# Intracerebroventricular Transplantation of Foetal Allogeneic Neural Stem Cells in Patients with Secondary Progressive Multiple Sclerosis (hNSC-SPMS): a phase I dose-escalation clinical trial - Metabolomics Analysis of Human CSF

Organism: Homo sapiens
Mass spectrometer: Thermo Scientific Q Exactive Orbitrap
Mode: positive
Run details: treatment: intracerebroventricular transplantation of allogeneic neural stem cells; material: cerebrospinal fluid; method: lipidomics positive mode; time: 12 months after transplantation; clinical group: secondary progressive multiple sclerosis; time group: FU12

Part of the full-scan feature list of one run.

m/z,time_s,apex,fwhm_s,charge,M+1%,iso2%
170.1173,96,1.1e5,49,-,-,-
397.2924,96,1.1e5,16,-,-,-
339.2888,96,1.0e5,16,-,-,-
474.0820,96,8.6e4,6,-,-,-
377.2147,96,7.8e4,42,-,-,-
489.0577,96,6.8e4,12,-,-,-
632.1901,96,6.2e4,7,-,-,-
200.0229,96,5.9e4,44,-,-,-
344.9762,96,5.8e4,10,-,-,-
475.0788,96,5.1e4,5,-,-,-
449.0784,98,2.6e5,12,-,-,-
435.0541,98,1.6e5,7,-,-,-
450.0783,98,1.4e5,12,-,-,-
466.1039,98,1.4e5,6,-,-,-
473.0811,98,1.4e5,6,-,-,-
431.3473,98,1.3e5,7,-,-,-
361.0069,98,1.3e5,7,-,-,-
471.0596,98,1.2e5,10,-,-,-
448.1846,98,1.2e5,4,-,-,-
441.0827,98,1.1e5,4,-,-,-
427.1056,98,1.0e5,5,-,-,-
239.0757,98,1.0e5,7,-,-,-
441.2243,98,7.8e4,11,-,-,-
269.2109,98,6.3e4,83,-,-,-
373.2943,99,2.7e5,13,1,21,-
332.3308,99,1.5e5,15,-,-,-
390.3206,99,1.4e5,10,-,-,-
531.2732,99,1.1e5,6,-,-,-
411.2503,99,8.7e4,15,-,-,-
184.0453,99,4.2e4,15,-,-,-
361.1017,99,4.2e4,9,-,-,-
596.2227,99,4.0e4,9,-,-,-
264.1716,100,6.0e4,16,-,-,-
670.2183,100,5.6e4,6,-,-,-
222.0048,100,3.6e4,8,-,-,-
187.1439,100,3.0e4,12,-,-,-
279.1477,101,5.9e4,10,-,-,-
611.1669,101,3.3e4,9,-,-,-
347.1216,101,3.2e4,8,-,-,-
387.3098,103,1.7e5,6,-,-,-
